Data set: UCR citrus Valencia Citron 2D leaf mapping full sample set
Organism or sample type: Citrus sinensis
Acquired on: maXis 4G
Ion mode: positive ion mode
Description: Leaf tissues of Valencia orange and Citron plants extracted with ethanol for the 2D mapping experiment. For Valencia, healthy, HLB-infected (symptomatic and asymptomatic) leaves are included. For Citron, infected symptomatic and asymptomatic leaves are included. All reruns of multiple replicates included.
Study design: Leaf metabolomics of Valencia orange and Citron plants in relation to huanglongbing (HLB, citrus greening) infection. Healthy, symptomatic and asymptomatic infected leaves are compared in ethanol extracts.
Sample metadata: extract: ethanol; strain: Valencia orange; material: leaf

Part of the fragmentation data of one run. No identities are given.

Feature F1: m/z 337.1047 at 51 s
|Product m/z|Rel. Int.|
|-----|-----|
|337.1028|10000|
|267.9940|1482|
|272.8675|1000|
|190.9247|926|
|194.9451|926|
|308.8610|815|
|212.9734|778|
|312.1416|667|
|216.9394|593|
|276.1537|593|

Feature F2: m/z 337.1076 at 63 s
|Product m/z|Rel. Int.|
|-----|-----|
|337.1038|10000|
|244.9870|1191|
|265.0216|939|
|308.9023|903|
|224.0421|830|
|173.8818|794|
|263.0107|758|
|323.8341|722|
|334.1300|722|
|332.1968|686|
|310.7405|578|
|280.8145|433|

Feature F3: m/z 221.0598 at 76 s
|Product m/z|Rel. Int.|
|-----|-----|
|221.0607|10000|
|186.0893|3586|
|185.0824|2798|
|171.9424|342|
|197.0139|304|
|188.0940|276|
|178.9764|247|
|203.0592|247|
|159.0836|238|
|168.9780|238|
|90.9745|219|
|194.9264|219|
|181.9836|200|
|192.9718|200|

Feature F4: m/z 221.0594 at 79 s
|Product m/z|Rel. Int.|
|-----|-----|
|221.0606|10000|
|186.0870|3838|
|185.0840|1333|
|108.0715|1063|
|186.0457|649|
|187.0884|612|
|199.9876|540|
|97.9913|486|
|217.0319|432|
|116.0675|378|
|184.0669|360|
|191.0193|360|
|143.9959|324|
|109.9875|306|

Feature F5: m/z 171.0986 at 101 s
|Product m/z|Rel. Int.|
|-----|-----|
|171.0999|10000|
|155.1299|1298|
|149.9389|1069|
|149.0001|1030|
|130.0063|496|

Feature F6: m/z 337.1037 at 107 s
|Product m/z|Rel. Int.|
|-----|-----|
|337.1029|10000|
|256.9586|1193|
|314.9155|978|
|179.0597|856|
|186.1164|856|
|313.2108|856|
|323.0493|795|
|255.0951|765|
|300.9586|765|
|145.0521|703|
|234.8766|673|
|253.0149|612|
|262.9134|612|
|158.0156|551|

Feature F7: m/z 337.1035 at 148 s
|Product m/z|Rel. Int.|
|-----|-----|
|337.1041|10000|
|261.0620|1713|
|294.9875|1233|
|208.9765|1061|
|259.0395|993|
|270.1422|959|
|314.0263|959|
|332.1668|856|
|198.8843|788|
|133.9262|753|
|290.9982|753|
|259.0943|685|
|178.0587|616|
|210.9771|616|

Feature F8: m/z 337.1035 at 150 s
|Product m/z|Rel. Int.|
|-----|-----|
|337.1068|10000|
|322.9832|1749|
|271.9516|1345|
|288.0610|1345|
|287.0553|1300|
|329.0235|1300|
|294.8729|1256|
|243.0329|1211|
|251.0829|1166|
|109.9266|1121|
|259.9334|1121|
|323.2139|1121|
|271.9243|1031|
|324.9831|1031|

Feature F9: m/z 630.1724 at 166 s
|Product m/z|Rel. Int.|
|-----|-----|
|303.0856|10000|
|476.1165|4868|
|153.0197|2455|
|177.0531|2206|
|331.0980|1539|
|377.0546|1345|
|304.0913|1234|
|521.1022|1193|
|269.0370|1137|
|129.0567|1027|
|85.0280|971|
|201.0063|874|
|503.0918|860|
|359.0444|846|

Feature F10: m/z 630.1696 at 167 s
|Product m/z|Rel. Int.|
|-----|-----|
|303.0875|10000|
|377.0519|5967|
|476.1176|5879|
|449.1387|4912|
|145.0286|4561|
|153.0194|4561|
|195.0203|4385|
|465.1386|3420|
|481.1294|2720|
|304.0944|2544|
|85.0279|2456|
|420.0747|2456|
|530.9188|2456|
|91.0402|2368|

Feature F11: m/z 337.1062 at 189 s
|Product m/z|Rel. Int.|
|-----|-----|
|337.1062|10000|
|297.9301|1683|
|316.9645|1272|
|259.0391|1065|
|193.0345|997|
|227.9866|894|
|306.9463|894|
|172.9387|859|
|209.0798|859|
|263.0893|859|
|177.0418|790|
|140.0687|756|
|156.8802|721|
|197.0420|721|

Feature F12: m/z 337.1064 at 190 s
|Product m/z|Rel. Int.|
|-----|-----|
|337.1088|10000|
|262.9728|974|
|244.9165|944|
|256.9200|914|
|315.9355|885|
|187.0344|856|
|298.0005|856|
|241.9377|767|
|255.9843|767|
|265.9433|737|
|284.8661|737|
|288.9647|737|
|275.0843|708|
|325.1456|708|

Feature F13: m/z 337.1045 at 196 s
|Product m/z|Rel. Int.|
|-----|-----|
|337.1034|10000|
|270.1160|2134|
|304.8919|1689|
|177.0451|1600|
|254.9115|1600|
|295.9577|1378|
|270.8608|1245|
|140.9975|1200|
|260.8643|1200|
|109.0234|1155|
|334.3445|1155|
|301.9736|1067|
|252.0582|1022|
|301.1757|1022|

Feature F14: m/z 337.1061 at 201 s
|Product m/z|Rel. Int.|
|-----|-----|
|337.1064|10000|
|292.6780|1353|
|194.0362|1271|
|221.0191|1271|
|229.9473|1271|
|302.9940|1229|
|215.9516|1188|
|125.0319|1147|
|245.0251|1147|
|262.0363|1107|
|301.9790|1107|
|198.9870|1066|
|199.0941|1025|
|331.2096|1025|

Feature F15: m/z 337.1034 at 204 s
|Product m/z|Rel. Int.|
|-----|-----|
|337.1051|10000|
|230.0126|1169|
|206.9032|1136|
|262.1043|1071|
|259.0256|1039|
|313.1984|1039|
|218.9630|1006|
|297.0515|1006|
|291.8899|942|
|268.1364|909|
|147.0374|876|
|207.9685|876|
|331.1172|876|
|262.9365|844|

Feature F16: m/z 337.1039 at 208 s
|Product m/z|Rel. Int.|
|-----|-----|
|337.1067|10000|
|298.9402|1597|
|227.0468|1406|
|252.9315|1331|
|97.0628|1255|
|331.2123|1216|
|120.0828|1103|
|276.9195|1103|
|313.0817|1103|
|293.1338|1027|
|296.7033|1027|
|326.9395|1027|
|279.1974|989|
|292.3047|989|

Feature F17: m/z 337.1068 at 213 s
|Product m/z|Rel. Int.|
|-----|-----|
|337.1042|10000|
|105.0326|2155|
|239.9284|1464|
|301.9421|1464|
|218.9381|1423|
|162.9044|1382|
|236.8993|1138|
|171.0322|1057|
|201.0595|1016|
|169.0709|975|
|164.9943|935|
|283.9599|935|
|224.9187|894|
|220.9460|813|

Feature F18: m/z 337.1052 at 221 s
|Product m/z|Rel. Int.|
|-----|-----|
|337.1090|10000|
|125.0446|2512|
|249.9882|2111|
|166.0942|1909|
|315.9423|1809|
|325.7818|1759|
|194.9419|1558|
|264.1278|1558|
|163.9667|1508|
|265.9577|1508|
|290.1815|1508|
|152.0595|1458|
|212.9925|1458|
|180.9807|1356|

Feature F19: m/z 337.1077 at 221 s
|Product m/z|Rel. Int.|
|-----|-----|
|337.1059|10000|
|280.8898|1192|
|298.9209|1154|
|201.0097|1115|
|295.9086|1115|
|149.0641|1077|
|261.0659|1077|
|310.9355|1038|
|144.9807|1000|
|231.0490|1000|
|289.0755|1000|
|187.0025|961|
|241.9403|961|
|289.9206|961|

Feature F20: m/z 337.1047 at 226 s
|Product m/z|Rel. Int.|
|-----|-----|
|337.1023|10000|
|305.1073|1549|
|172.9315|1460|
|233.0740|1372|
|165.0505|1283|
|288.0433|1239|
|299.0492|1239|
|294.9953|1151|
|271.1118|1106|
|105.0322|1062|
|266.0730|1062|
|314.9893|1062|
|171.0346|1017|
|185.1661|929|

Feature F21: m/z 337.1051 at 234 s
|Product m/z|Rel. Int.|
|-----|-----|
|337.1037|10000|
|320.0404|1586|
|253.8445|1454|
|136.0715|1410|
|256.8636|1322|
|80.9476|1278|
|318.8820|1234|
|192.8870|1101|
|335.2256|1013|
|255.0166|969|
|258.8599|969|
|279.0161|925|
|310.9719|925|
|331.1995|925|

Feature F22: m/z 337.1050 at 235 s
|Product m/z|Rel. Int.|
|-----|-----|
|337.1060|10000|
|319.3753|2452|
|94.0744|2163|
|252.0430|1923|
|335.0362|1682|
|109.0626|1635|
|299.9222|1538|
|208.9516|1490|
|221.9571|1490|
|289.8646|1298|
|315.9572|1202|
|284.1825|1058|
|311.9431|1058|
|152.0965|1010|

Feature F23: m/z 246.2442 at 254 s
|Product m/z|Rel. Int.|
|-----|-----|
|246.2445|10000|
|123.0770|1339|
|219.9316|1054|
|220.0252|940|
|228.2224|912|
|165.0062|883|
|218.9893|798|
|182.0118|769|
|191.9630|741|
|220.9837|712|
|102.0902|684|
|177.0160|684|
|212.9307|656|
|223.9894|656|

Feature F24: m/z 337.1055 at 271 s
|Product m/z|Rel. Int.|
|-----|-----|
|337.1014|10000|
|170.9605|1423|
|146.9440|1307|
|298.9897|1154|
|325.1471|1154|
|173.9060|1077|
|261.0551|1077|
|333.9551|1038|
|230.0704|1000|
|230.9007|1000|
|237.9460|1000|
|316.9165|961|
|127.0332|884|
|319.1715|884|

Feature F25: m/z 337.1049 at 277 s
|Product m/z|Rel. Int.|
|-----|-----|
|337.1072|10000|
|295.9530|1780|
|305.1457|1780|
|223.1039|1610|
|143.0567|1356|
|266.0179|1356|
|334.8698|1313|
|265.9856|1271|
|198.8907|1229|
|294.9062|1229|
|313.8831|1187|
|317.9045|1060|
|295.0454|1017|
|295.1673|890|

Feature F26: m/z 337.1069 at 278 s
|Product m/z|Rel. Int.|
|-----|-----|
|337.1047|10000|
|292.9239|1915|
|303.9920|1915|
|165.9903|1636|
|243.9815|1636|
|234.9783|1449|
|334.8984|1401|
|320.1777|1309|
|200.0595|1168|
|222.9384|1168|
|291.9532|1168|
|307.9467|1121|
|223.0148|981|
|237.0108|981|

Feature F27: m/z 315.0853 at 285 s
|Product m/z|Rel. Int.|
|-----|-----|
|315.0813|10000|
|149.0584|2585|
|254.0581|2542|
|300.0623|1991|
|177.0551|1864|
|291.9015|1737|
|83.0870|1526|
|303.0266|1483|
|303.8981|1483|
|287.3409|1398|
|238.0203|1356|
|202.1139|1313|
|295.0653|1313|
|248.9137|1229|

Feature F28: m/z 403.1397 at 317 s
|Product m/z|Rel. Int.|
|-----|-----|
|403.1420|10000|
|373.0922|8008|
|388.1149|2059|
|327.0881|1381|
|211.0275|905|
|220.9795|769|
|234.0553|746|
|127.0358|634|
|401.0792|634|
|135.0819|611|
|314.0461|611|
|348.9432|611|
|305.2289|565|
|371.3813|565|

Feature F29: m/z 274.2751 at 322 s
|Product m/z|Rel. Int.|
|-----|-----|
|274.2778|10000|
|88.0762|1591|
|251.0261|1212|
|257.2607|757|
|242.9768|493|
|213.2405|454|
|267.1120|454|

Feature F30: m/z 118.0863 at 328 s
|Product m/z|Rel. Int.|
|-----|-----|
|118.0838|10000|
|94.0107|1187|
|97.9917|890|
|99.9788|466|

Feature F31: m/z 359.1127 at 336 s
|Product m/z|Rel. Int.|
|-----|-----|
|359.1155|10000|
|282.0511|2390|
|326.0780|2290|
|298.0860|1986|
|343.0755|1953|
|344.0869|1953|
|310.0492|1381|
|162.0283|1077|
|299.9511|1044|
|183.0362|977|
|172.0875|909|
|298.1190|909|
|277.9654|875|
|151.0521|808|

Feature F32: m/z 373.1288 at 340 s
|Product m/z|Rel. Int.|
|-----|-----|
|373.1315|10000|
|343.0845|3237|
|344.0835|1317|
|325.0681|1094|
|282.0578|938|
|358.0996|870|
|315.0880|848|
|330.1140|737|
|184.0479|648|
|301.8882|625|
|183.0401|603|
|297.0965|603|
|313.0666|603|
|315.0547|603|

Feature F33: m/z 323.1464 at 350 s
|Product m/z|Rel. Int.|
|-----|-----|
|323.1463|10000|
|123.1155|1031|
|216.8666|833|
|169.0424|793|
|179.0710|595|
|277.0219|516|
|264.9139|476|

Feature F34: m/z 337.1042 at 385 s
|Product m/z|Rel. Int.|
|-----|-----|
|337.1022|10000|
|123.0811|1221|
|331.1030|1221|
|233.9450|1030|
|314.0089|1030|
|136.9918|992|
|149.9835|954|
|239.8819|954|
|334.9898|954|
|294.0198|878|
|202.0165|840|
|280.0476|840|
|228.8376|801|
|250.8642|801|

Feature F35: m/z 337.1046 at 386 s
|Product m/z|Rel. Int.|
|-----|-----|
|337.1045|10000|
|202.8601|1198|
|316.3000|1100|
|207.0153|1068|
|148.0333|1036|
|274.9061|1003|
|288.0986|1003|
|105.0361|971|
|223.0068|971|
|266.8914|939|
|157.0368|874|
|283.9533|842|
|213.0114|745|
|252.9139|745|

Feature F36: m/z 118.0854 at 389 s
|Product m/z|Rel. Int.|
|-----|-----|
|118.0870|10000|
|118.0662|1407|
|117.8936|686|

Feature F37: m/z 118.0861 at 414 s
|Product m/z|Rel. Int.|
|-----|-----|
|118.0851|10000|
|116.5247|1583|

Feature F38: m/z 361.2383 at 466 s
|Product m/z|Rel. Int.|
|-----|-----|
|361.2371|10000|
|308.9182|1605|
|333.2305|1399|
|204.9153|1317|
|304.9664|1276|
|296.9093|1111|
|337.1234|1070|
|266.9353|988|
|329.1650|988|
|283.8681|905|
|80.9469|864|
|137.0582|864|
|290.9803|864|
|312.9211|864|

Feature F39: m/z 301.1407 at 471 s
|Product m/z|Rel. Int.|
|-----|-----|
|301.1436|10000|
|278.0510|1868|
|177.0214|1208|
|295.9727|1208|
|247.2491|1025|
|297.1036|1025|
|190.9751|879|
|151.0504|842|
|170.0945|842|
|185.0430|842|
|185.1415|842|
|205.9605|842|
|163.1493|806|
|179.0209|806|

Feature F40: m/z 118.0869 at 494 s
|Product m/z|Rel. Int.|
|-----|-----|
|118.0864|10000|
|117.9572|1757|

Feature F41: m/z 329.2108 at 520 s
|Product m/z|Rel. Int.|
|-----|-----|
|329.2101|10000|
|230.9528|1203|
|279.9138|1065|
|301.2601|962|
|103.0347|859|
|317.0610|790|
|158.0150|756|
|281.0980|756|
|299.1510|756|
|305.9944|756|
|218.1650|721|
|244.0392|721|
|199.0403|687|
|283.8449|687|

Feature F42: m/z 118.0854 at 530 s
|Product m/z|Rel. Int.|
|-----|-----|
|118.0871|10000|
|117.9594|2314|
|118.0334|496|

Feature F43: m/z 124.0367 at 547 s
|Product m/z|Rel. Int.|
|-----|-----|
|124.0360|10000|
|115.9468|2391|
|115.9934|1196|

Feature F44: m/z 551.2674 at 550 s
|Product m/z|Rel. Int.|
|-----|-----|
|551.2662|10000|
|549.2515|1924|
|523.2780|609|
|533.2474|585|
|281.1549|502|
|431.2003|466|
|495.2159|430|
|451.2203|418|
|322.0007|406|
|410.2144|382|
|463.2110|382|
|299.9430|370|
|478.2229|370|
|521.3541|370|

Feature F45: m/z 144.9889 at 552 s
|Product m/z|Rel. Int.|
|-----|-----|
|121.9659|10000|
|131.9644|3660|
|84.9594|1273|
|123.9677|677|
|102.9732|623|
|129.0316|596|
|116.0046|569|
|112.0373|542|
|120.9766|379|

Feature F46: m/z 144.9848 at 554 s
|Product m/z|Rel. Int.|
|-----|-----|
|121.9675|10000|
|144.9825|3286|
|131.9624|2089|
|123.9762|892|
|122.0188|610|
|97.9890|587|
|133.9618|493|
|122.9645|352|

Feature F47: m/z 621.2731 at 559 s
|Product m/z|Rel. Int.|
|-----|-----|
|621.2737|10000|
|593.2703|1174|
|447.2133|1095|
|446.2123|912|
|549.2505|834|
|459.2281|756|
|519.2432|730|
|547.2365|652|
|521.2529|587|
|406.4459|522|
|520.2430|522|
|474.1957|508|
|243.9506|456|
|433.2047|456|

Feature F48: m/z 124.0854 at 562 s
|Product m/z|Rel. Int.|
|-----|-----|
|124.0876|10000|
|82.9369|654|

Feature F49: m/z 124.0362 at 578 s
|Product m/z|Rel. Int.|
|-----|-----|
|124.0377|10000|
|84.0439|3285|
|84.0633|3136|

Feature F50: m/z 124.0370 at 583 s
|Product m/z|Rel. Int.|
|-----|-----|
|124.0333|10000|
|113.9623|3773|
|82.9194|2624|

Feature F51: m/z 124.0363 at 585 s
|Product m/z|Rel. Int.|
|-----|-----|
|124.0866|10000|
|123.9614|2285|
|124.0396|2059|
|123.0436|1236|
|123.0966|599|

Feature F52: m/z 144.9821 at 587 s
|Product m/z|Rel. Int.|
|-----|-----|
|121.9662|10000|
|144.9805|5312|
|131.9609|3323|
|104.0464|1449|
|133.9663|881|
|123.9707|795|
|122.0198|767|
|84.9593|654|
|105.9538|454|

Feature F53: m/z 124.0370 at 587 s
|Product m/z|Rel. Int.|
|-----|-----|
|124.0370|10000|
|79.0543|6001|
|116.9697|6001|

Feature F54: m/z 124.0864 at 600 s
|Product m/z|Rel. Int.|
|-----|-----|
|124.0871|10000|
|83.0635|531|

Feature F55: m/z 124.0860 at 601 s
|Product m/z|Rel. Int.|
|-----|-----|
|124.0857|10000|
|124.0368|1292|
|123.0767|936|
|123.9979|623|
|123.9609|557|
|124.0625|557|

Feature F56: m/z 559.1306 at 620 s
|Product m/z|Rel. Int.|
|-----|-----|
|559.1277|10000|
|373.1034|1033|
|300.0616|728|
|227.0435|610|
|497.6564|587|
|143.9647|446|
|427.2243|446|
|404.7534|423|
|429.2059|305|
|323.7568|282|

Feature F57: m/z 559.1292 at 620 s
|Product m/z|Rel. Int.|
|-----|-----|
|559.1287|10000|
|201.1229|499|
|373.1078|464|
|297.0927|440|
|357.0722|392|
|239.0197|369|
|393.8758|369|
|226.0362|357|
|300.0921|345|
|527.2745|321|
|288.0334|309|
|227.0437|297|
|298.0867|297|
|440.9056|285|

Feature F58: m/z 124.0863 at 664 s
|Product m/z|Rel. Int.|
|-----|-----|
|124.0859|10000|
|124.0326|2888|
|123.0912|1109|
|123.9619|774|
|123.0727|460|
|122.9673|418|

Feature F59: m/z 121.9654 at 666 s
|Product m/z|Rel. Int.|
|-----|-----|
|121.9663|10000|
|92.9048|896|

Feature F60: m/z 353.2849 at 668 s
|Product m/z|Rel. Int.|
|-----|-----|
|331.3014|10000|
|353.2827|4976|
|332.3044|2462|
|181.0820|2412|
|161.1048|1458|
|313.3019|1458|
|225.0702|1356|
|343.1688|1256|
|351.1407|1256|
|117.0726|1206|
|285.0386|1105|
|183.8175|1055|
|209.0739|1055|
|312.7682|1005|

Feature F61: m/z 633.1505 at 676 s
|Product m/z|Rel. Int.|
|-----|-----|
|633.1508|10000|
|373.0938|609|
|361.0313|402|
|462.9874|390|
|350.1873|378|
|168.0502|341|
|355.0646|341|
|341.9846|329|
|331.8120|317|
|287.0009|305|
|299.0638|305|
|360.8659|305|
|286.0158|292|
|223.0585|280|

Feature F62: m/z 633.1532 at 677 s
|Product m/z|Rel. Int.|
|-----|-----|
|633.1522|10000|
|225.0578|391|
|361.0332|370|
|285.0109|348|
|371.1057|326|
|223.0716|312|
|373.0816|312|
|505.7249|275|
|226.0531|261|
|401.7651|232|
|299.0634|217|
|167.0470|203|
|286.0136|196|
|209.0415|181|

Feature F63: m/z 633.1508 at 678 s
|Product m/z|Rel. Int.|
|-----|-----|
|633.1509|10000|
|140.0629|851|
|575.8965|786|
|371.1110|764|
|601.5349|742|
|112.0720|677|
|442.2376|611|
|239.0920|590|
|578.1327|568|
|282.2167|524|
|156.9922|502|
|297.0889|502|
|611.1667|502|
|365.1979|480|

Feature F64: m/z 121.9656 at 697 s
|Product m/z|Rel. Int.|
|-----|-----|
|121.9665|10000|
|98.9494|727|

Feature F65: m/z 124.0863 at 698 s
|Product m/z|Rel. Int.|
|-----|-----|
|124.0872|10000|
|123.9665|2013|
|124.0376|1987|
|123.0727|278|
|123.0989|238|
|123.1184|238|

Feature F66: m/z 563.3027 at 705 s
|Product m/z|Rel. Int.|
|-----|-----|
|563.3016|10000|
|447.2160|4529|
|405.2091|1564|
|298.1931|1443|
|434.2444|1383|
|435.2599|1082|
|433.2113|1042|
|433.2351|962|
|506.2333|842|
|420.2445|801|
|449.2191|721|
|448.2621|701|
|346.8338|641|
|535.2469|621|

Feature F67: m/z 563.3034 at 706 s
|Product m/z|Rel. Int.|
|-----|-----|
|563.3030|10000|
|447.2180|847|
|535.2743|392|
|419.2215|351|
|536.2733|348|
|435.2534|307|
|405.2062|284|
|433.1990|275|
|535.3091|273|
|448.2222|244|
|433.2371|229|
|434.2539|194|
|417.2011|188|
|448.2630|183|

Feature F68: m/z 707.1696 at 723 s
|Product m/z|Rel. Int.|
|-----|-----|
|707.1719|10000|
|231.0712|948|
|356.0805|840|
|283.0369|759|
|297.9046|732|
|643.4787|677|
|705.4227|677|
|195.0983|623|
|603.0449|623|
|287.0049|596|
|293.1731|569|
|357.8734|542|
|465.3219|542|
|300.0682|515|

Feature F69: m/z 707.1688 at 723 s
|Product m/z|Rel. Int.|
|-----|-----|
|707.1694|10000|
|373.0996|465|
|359.0331|287|
|371.0922|266|
|447.1195|245|
|355.0695|172|
|90.9764|167|
|299.0829|167|
|692.9409|167|
|299.0664|162|
|333.4070|162|
|191.0072|136|
|196.9840|136|
|184.8921|131|

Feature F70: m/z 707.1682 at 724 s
|Product m/z|Rel. Int.|
|-----|-----|
|707.1708|10000|
|300.0561|375|
|357.0700|350|
|355.0754|332|
|267.9932|320|
|325.8328|284|
|225.0648|266|
|447.1149|260|
|225.0441|254|
|371.0893|248|
|286.0092|211|
|373.0930|205|
|693.6490|205|
|223.0847|199|

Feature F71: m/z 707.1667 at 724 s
|Product m/z|Rel. Int.|
|-----|-----|
|707.1683|10000|
|373.1027|481|
|268.9910|264|
|410.9710|240|
|431.0719|233|
|283.1081|225|
|93.0741|217|
|389.0041|217|
|673.6588|217|
|371.0899|209|
|389.2693|209|
|429.0798|209|
|445.0902|202|
|661.2823|202|

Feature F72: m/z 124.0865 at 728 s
|Product m/z|Rel. Int.|
|-----|-----|
|124.0869|10000|
|84.0536|217|

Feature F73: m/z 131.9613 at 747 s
|Product m/z|Rel. Int.|
|-----|-----|
|121.9671|10000|
|131.9623|2179|
|103.9584|1050|
|91.9373|895|
|118.0973|895|

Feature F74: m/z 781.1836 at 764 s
|Product m/z|Rel. Int.|
|-----|-----|
|781.1835|10000|
|371.1031|988|
|356.0708|767|
|372.0990|671|
|300.0670|594|
|430.0857|575|
|373.1086|470|
|285.0091|441|
|372.1253|412|
|374.0980|412|
|190.9991|384|
|445.1183|384|
|299.0507|364|
|355.0677|355|

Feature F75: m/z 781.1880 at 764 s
|Product m/z|Rel. Int.|
|-----|-----|
|781.1863|10000|
|373.1025|724|
|371.1021|512|
|372.1041|497|
|357.0655|473|
|300.0610|438|
|355.0686|424|
|283.0494|330|
|447.1178|325|
|287.0042|310|
|225.0437|305|
|297.0799|300|
|223.0635|286|
|301.0650|271|

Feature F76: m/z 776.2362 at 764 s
|Product m/z|Rel. Int.|
|-----|-----|
|355.0701|10000|
|371.1002|9570|
|299.0639|5430|
|285.0124|4353|
|223.0627|4009|
|297.0840|3577|
|341.0183|3362|
|357.0683|2932|
|226.0459|2759|
|301.0633|2371|
|429.0858|2112|
|149.0455|2069|
|373.0961|1940|
|281.0526|1897|

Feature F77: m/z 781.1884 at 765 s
|Product m/z|Rel. Int.|
|-----|-----|
|781.1910|10000|
|373.1024|748|
|371.1046|741|
|372.1051|667|
|446.1195|551|
|430.0929|523|
|300.0656|435|
|356.0646|435|
|225.0436|353|
|445.1222|340|
|259.1003|299|
|223.0616|285|
|226.0477|279|
|299.0633|272|

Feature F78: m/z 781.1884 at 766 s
|Product m/z|Rel. Int.|
|-----|-----|
|781.1911|10000|
|371.1042|1835|
|374.0975|1550|
|779.4758|1550|
|169.0477|1188|
|521.1428|1137|
|373.0912|905|
|431.0985|853|
|184.8899|750|
|593.2230|750|
|736.0427|750|
|134.9758|698|
|283.0211|698|
|174.1398|672|

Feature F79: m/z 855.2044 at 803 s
|Product m/z|Rel. Int.|
|-----|-----|
|855.2019|10000|
|371.1017|2109|
|372.0988|1808|
|355.0706|1422|
|446.1165|1267|
|445.1198|1213|
|373.0947|1167|
|299.0688|1036|
|447.1165|966|
|357.0696|850|
|300.0563|711|
|285.0097|665|
|430.1093|641|
|301.0558|587|

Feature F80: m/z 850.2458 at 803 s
|Product m/z|Rel. Int.|
|-----|-----|
|355.0679|10000|
|371.1007|7441|
|359.0266|5029|
|445.1219|4915|
|299.0597|4326|
|225.0433|3342|
|356.0748|3203|
|361.0308|3147|
|283.0346|2837|
|281.0504|2612|
|357.0736|2219|
|167.0505|1826|
|360.0221|1826|
|285.0095|1742|

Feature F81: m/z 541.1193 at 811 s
|Product m/z|Rel. Int.|
|-----|-----|
|541.1252|10000|
|299.0646|1654|
|302.0646|1013|
|223.0871|938|
|538.5372|914|
|167.0518|790|
|221.0201|765|
|498.2315|741|
|505.1136|716|
|192.0558|692|
|521.1132|692|
|150.0481|617|
|212.0632|593|
|268.0024|593|

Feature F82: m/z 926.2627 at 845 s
|Product m/z|Rel. Int.|
|-----|-----|
|922.0084|10000|
|371.1027|9395|
|355.0698|8750|
|299.0582|7842|
|372.0988|6060|
|923.0030|4849|
|359.0289|4583|
|356.0726|4431|
|297.0874|3750|
|285.0081|3674|
|267.0006|3447|
|225.0422|3220|
|149.0436|2878|
|429.0844|2803|

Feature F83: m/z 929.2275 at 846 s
|Product m/z|Rel. Int.|
|-----|-----|
|929.2262|10000|
|355.0715|3467|
|299.0587|2352|
|359.0312|2213|
|372.1030|2161|
|371.1003|1986|
|356.0707|1725|
|445.1173|1394|
|357.0610|1167|
|286.0052|1132|
|358.0768|1132|
|447.1182|1132|
|223.0628|1028|
|373.1028|993|

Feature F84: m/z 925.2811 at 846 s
|Product m/z|Rel. Int.|
|-----|-----|
|922.0109|10000|
|371.1079|3228|
|299.0598|2654|
|359.0241|2380|
|923.0276|2311|
|225.0437|2266|
|429.0892|2174|
|281.0502|2151|
|445.1192|1785|
|355.0682|1693|
|80.9480|1305|
|677.9827|1282|
|360.0302|1236|
|247.9373|1007|

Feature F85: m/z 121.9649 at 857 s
|Product m/z|Rel. Int.|
|-----|-----|
|121.9650|10000|
|83.0609|356|

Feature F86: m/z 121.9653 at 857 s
|Product m/z|Rel. Int.|
|-----|-----|
|121.9653|10000|
|122.0706|1000|
|122.0855|1000|

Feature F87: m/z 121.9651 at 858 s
|Product m/z|Rel. Int.|
|-----|-----|
|121.9648|10000|
|122.0578|572|
|122.0941|496|

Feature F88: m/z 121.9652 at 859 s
|Product m/z|Rel. Int.|
|-----|-----|
|121.9651|10000|
|122.0711|1471|
|121.9876|798|
|122.0939|462|

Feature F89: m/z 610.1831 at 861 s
|Product m/z|Rel. Int.|
|-----|-----|
|610.1834|10000|
|355.0678|9399|
|239.0916|2910|
|299.0612|2390|
|356.0686|1790|
|285.0118|1608|
|357.0645|1562|
|268.9781|1371|
|221.0843|1292|
|281.0509|1268|
|415.0277|1178|
|147.0650|1099|
|286.0111|1008|
|240.0908|793|

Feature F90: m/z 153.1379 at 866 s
|Product m/z|Rel. Int.|
|-----|-----|
|153.1401|10000|
|135.9227|1245|
|124.0836|978|
|110.0534|800|

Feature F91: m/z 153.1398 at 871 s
|Product m/z|Rel. Int.|
|-----|-----|
|153.1366|10000|
|95.0820|649|
|137.0987|582|
